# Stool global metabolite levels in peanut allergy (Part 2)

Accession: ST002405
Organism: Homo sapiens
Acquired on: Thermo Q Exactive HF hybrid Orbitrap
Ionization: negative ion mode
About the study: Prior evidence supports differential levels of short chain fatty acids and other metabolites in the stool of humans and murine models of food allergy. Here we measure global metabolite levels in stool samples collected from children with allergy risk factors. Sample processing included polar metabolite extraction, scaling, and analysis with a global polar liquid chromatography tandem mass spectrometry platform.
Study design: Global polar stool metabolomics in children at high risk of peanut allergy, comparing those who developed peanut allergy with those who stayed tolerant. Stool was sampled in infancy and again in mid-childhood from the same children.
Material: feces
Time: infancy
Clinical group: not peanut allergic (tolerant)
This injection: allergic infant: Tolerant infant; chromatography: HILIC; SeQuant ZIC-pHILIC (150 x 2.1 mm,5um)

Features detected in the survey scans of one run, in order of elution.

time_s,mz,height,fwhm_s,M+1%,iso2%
356,165.0792,8.3e4,18,-,-
356,96.9764,4.4e4,10,-,-
356,103.9979,3.9e4,11,-,-
357,144.9749,2.0e5,23,-,-
357,327.0942,1.5e5,15,-,-
357,158.0453,1.1e5,22,-,-
357,90.9703,7.9e4,30,-,-
357,171.1388,5.5e4,25,-,-
357,114.9355,5.3e4,24,-,-
357,159.0656,4.4e4,19,-,-
357,162.0227,4.2e4,11,-,-
357,217.0908,3.8e4,26,-,-
358,263.0775,2.5e5,32,-,-
358,117.0550,1.6e5,12,-,-
358,228.0371,1.2e5,17,-,-
358,125.0350,9.1e4,24,-,-
358,240.5582,7.4e4,27,-,-
358,102.7913,5.8e4,18,-,-
358,95.9793,5.6e4,21,-,-
358,234.0980,4.9e4,19,-,-
358,101.0235,4.9e4,33,-,-
358,88.0110,4.6e4,14,-,-
358,86.9929,4.3e4,21,-,-
358,164.0018,4.2e4,11,-,-
358,433.2378,4.1e4,22,-,-
358,215.0732,3.9e4,14,-,-
358,249.0241,3.8e4,14,-,-
360,186.0767,2.3e5,29,11,-
360,131.0707,2.2e5,23,5,-
360,181.0171,1.2e5,24,-,-
360,206.0489,5.9e4,27,-,-
360,105.0003,5.2e4,13,-,-
360,103.2877,5.2e4,18,-,-
360,166.0382,5.1e4,14,-,-
360,215.0726,4.7e4,15,-,-
360,358.1982,4.2e4,18,-,-
360,218.1220,4.0e4,11,-,-
361,114.0552,8.7e4,13,-,-
361,143.0707,7.7e4,10,-,-
361,166.9567,4.8e4,19,-,-
361,112.0395,4.4e4,5,-,-
361,159.0847,4.3e4,27,-,-
361,131.0340,4.0e4,17,-,-
363,116.0708,7.3e4,16,-,-
363,171.1137,4.2e4,16,-,-
364,156.0661,3.0e5,28,-,-
364,122.0241,1.3e5,9,-,-
364,159.0293,1.0e5,6,-,-
364,152.0346,9.3e4,14,-,-
364,143.0345,8.2e4,13,-,-
364,104.0167,8.0e4,16,-,-
364,384.1524,7.4e4,11,-,-
364,100.0392,6.9e4,17,-,-
364,380.1560,6.7e4,19,-,-
364,132.0115,4.5e4,11,-,-
365,151.9839,1.6e5,13,-,-
365,130.0866,1.0e5,17,-,-
365,205.0535,1.0e5,29,-,-
365,257.1659,9.0e4,34,12,-
365,293.1003,6.0e4,22,-,-
365,106.0402,4.2e4,6,-,-
365,159.0658,4.1e4,11,-,-
365,178.0505,3.7e4,21,-,-
367,255.0985,2.4e5,23,13,-
367,243.0983,1.1e5,23,-,-
367,100.0396,1.0e5,15,-,-
367,306.0943,6.6e4,19,-,-
367,177.0218,6.5e4,20,-,-
367,91.0544,5.2e4,19,-,-
367,99.0443,4.7e4,21,-,-
367,87.0223,4.6e4,21,-,-
367,71.0128,4.0e4,9,-,-
368,236.1066,1.3e5,31,23,-
368,205.0708,6.5e4,8,-,-
368,211.0718,5.2e4,29,-,-
368,114.0553,4.9e4,16,-,-
368,90.9705,4.7e4,16,-,-
369,73.0170,1.8e5,5,-,-
369,160.0067,1.1e5,22,-,-
369,152.0348,9.7e4,12,-,-
369,132.0119,8.5e4,9,-,-
369,257.0778,7.9e4,17,-,-
369,131.0342,5.8e4,22,-,-
369,243.0508,5.0e4,12,-,-
371,214.1080,1.7e5,34,-,-
371,133.0498,1.1e5,6,-,-
371,315.1675,9.7e4,26,-,-
371,115.0757,9.4e4,13,-,-
371,104.0161,6.6e4,16,-,-
371,160.0610,6.5e4,19,-,-
371,143.0708,6.3e4,14,-,-
371,113.0236,5.8e4,16,-,-
371,200.0557,5.8e4,20,-,-
371,102.0634,5.0e4,11,-,-
371,207.0767,4.4e4,15,-,-
371,227.1287,4.3e4,9,-,-
372,110.9747,1.6e5,12,-,-
372,101.0237,6.4e4,12,-,-
372,145.0138,5.8e4,8,-,-
372,220.0836,5.6e4,16,-,-
